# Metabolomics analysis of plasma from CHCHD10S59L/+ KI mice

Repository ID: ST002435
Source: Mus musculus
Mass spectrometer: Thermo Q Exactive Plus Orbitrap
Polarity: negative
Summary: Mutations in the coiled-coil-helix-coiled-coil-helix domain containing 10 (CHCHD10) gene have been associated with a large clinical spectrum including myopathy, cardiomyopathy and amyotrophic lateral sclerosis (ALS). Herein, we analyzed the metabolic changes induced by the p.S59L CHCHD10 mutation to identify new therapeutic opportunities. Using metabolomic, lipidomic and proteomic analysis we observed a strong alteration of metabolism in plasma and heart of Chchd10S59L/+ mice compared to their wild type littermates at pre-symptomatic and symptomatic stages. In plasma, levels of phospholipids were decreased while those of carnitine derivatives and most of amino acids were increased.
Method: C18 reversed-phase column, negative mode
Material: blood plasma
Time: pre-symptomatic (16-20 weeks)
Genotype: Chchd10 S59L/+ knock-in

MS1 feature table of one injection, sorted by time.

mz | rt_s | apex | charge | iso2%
529.282 | 836 | 1.1e6 | 1 | 7
321.205 | 836 | 8.3e5 | 1 | -
389.193 | 836 | 4.5e5 | 1 | -
383.176 | 836 | 4.0e5 | 1 | -
525.168 | 836 | 1.9e5 | - | -
382.146 | 837 | 3.4e5 | 1 | -
519.151 | 837 | 2.6e5 | - | -
587.138 | 837 | 1.8e5 | - | -
297.244 | 837 | 4.9e5 | 1 | -
451.163 | 837 | 3.2e5 | 1 | -
457.181 | 837 | 2.6e5 | 1 | -
440.151 | 837 | 1.9e5 | - | -
712.442 | 838 | 2.0e5 | - | -
449.328 | 838 | 5.0e5 | 1 | -
682.431 | 838 | 3.2e5 | - | -
616.363 | 838 | 1.9e5 | - | -
90.932 | 839 | 2.7e5 | - | -
327.164 | 840 | 4.3e5 | 1 | -
584.277 | 840 | 3.3e5 | - | -
370.146 | 840 | 2.7e5 | - | -
101.923 | 840 | 2.5e5 | - | -
379.922 | 840 | 2.2e5 | - | -
582.882 | 840 | 5.5e5 | - | -
351.149 | 840 | 3.8e5 | - | -
304.914 | 840 | 3.6e5 | - | -
421.227 | 840 | 3.1e5 | 1 | -
279.127 | 840 | 2.8e5 | - | -
327.128 | 840 | 2.6e5 | - | -
309.205 | 840 | 2.2e5 | - | -
325.170 | 840 | 2.2e5 | - | -
512.416 | 840 | 2.1e5 | - | -
149.026 | 840 | 2.0e5 | - | -
380.190 | 840 | 4.3e5 | 1 | -
656.886 | 840 | 2.5e5 | - | -
87.007 | 840 | 2.0e5 | - | -
391.289 | 841 | 7.6e5 | 1 | -
309.175 | 841 | 6.3e5 | 1 | -
588.898 | 841 | 4.9e5 | - | -
375.276 | 841 | 4.4e5 | - | -
440.889 | 841 | 3.4e5 | - | -
362.941 | 841 | 3.4e5 | - | -
417.341 | 841 | 2.8e5 | 1 | -
365.247 | 841 | 2.8e5 | - | -
114.989 | 841 | 2.0e5 | - | -
260.917 | 841 | 1.9e5 | - | -
100.925 | 841 | 1.2e6 | - | -
446.907 | 841 | 1.0e6 | - | -
265.148 | 841 | 8.9e5 | 1 | -
520.910 | 841 | 7.8e5 | - | -
514.894 | 841 | 7.6e5 | - | -
535.386 | 841 | 7.3e5 | 1 | -
226.966 | 841 | 5.8e5 | - | -
225.124 | 841 | 5.3e5 | 1 | -
97.930 | 841 | 4.2e5 | - | -
650.869 | 841 | 4.1e5 | - | -
293.180 | 841 | 3.4e5 | - | -
508.877 | 841 | 2.4e5 | - | -
339.148 | 841 | 2.4e5 | - | -
323.190 | 841 | 2.1e5 | - | -
433.336 | 841 | 1.8e5 | - | -
301.218 | 841 | 1.8e5 | - | -
158.978 | 841 | 1.1e6 | - | -
118.926 | 841 | 8.1e5 | - | -
61.987 | 841 | 6.3e5 | - | -
110.975 | 841 | 5.6e5 | - | -
133.923 | 841 | 5.2e5 | - | -
145.923 | 841 | 4.3e5 | - | -
256.156 | 841 | 3.9e5 | - | -
401.310 | 841 | 3.3e5 | 1 | -
294.954 | 841 | 3.2e5 | - | -
307.159 | 841 | 3.2e5 | - | -
549.403 | 841 | 3.1e5 | 1 | -
807.220 | 841 | 2.6e5 | 1 | -
171.946 | 841 | 2.2e5 | - | -
407.284 | 841 | 2.1e5 | - | -
429.195 | 841 | 2.1e5 | - | -
142.928 | 841 | 1.9e5 | - | -
159.946 | 841 | 1.8e5 | - | -
176.960 | 841 | 1.8e5 | - | -
326.188 | 841 | 1.8e5 | - | -
132.941 | 841 | 1.1e6 | - | -
100.932 | 841 | 7.4e5 | - | -
221.947 | 841 | 3.8e5 | - | -
224.129 | 841 | 3.3e5 | - | -
372.902 | 841 | 2.5e5 | - | -
190.928 | 841 | 1.8e5 | - | -
431.320 | 841 | 1.7e5 | - | -
118.932 | 842 | 2.4e5 | - | -
576.864 | 842 | 1.9e5 | - | -
718.857 | 842 | 1.9e5 | - | -
786.236 | 842 | 7.5e5 | 1 | -
712.231 | 842 | 5.1e5 | 1 | -
806.218 | 842 | 4.5e5 | - | -
690.400 | 842 | 2.3e5 | 1 | -
159.978 | 842 | 1.8e5 | - | -
780.219 | 842 | 4.4e5 | 1 | -
645.247 | 842 | 3.2e5 | - | -
396.891 | 842 | 2.5e5 | - | -
401.291 | 842 | 2.5e5 | - | -
848.206 | 842 | 2.1e5 | - | -
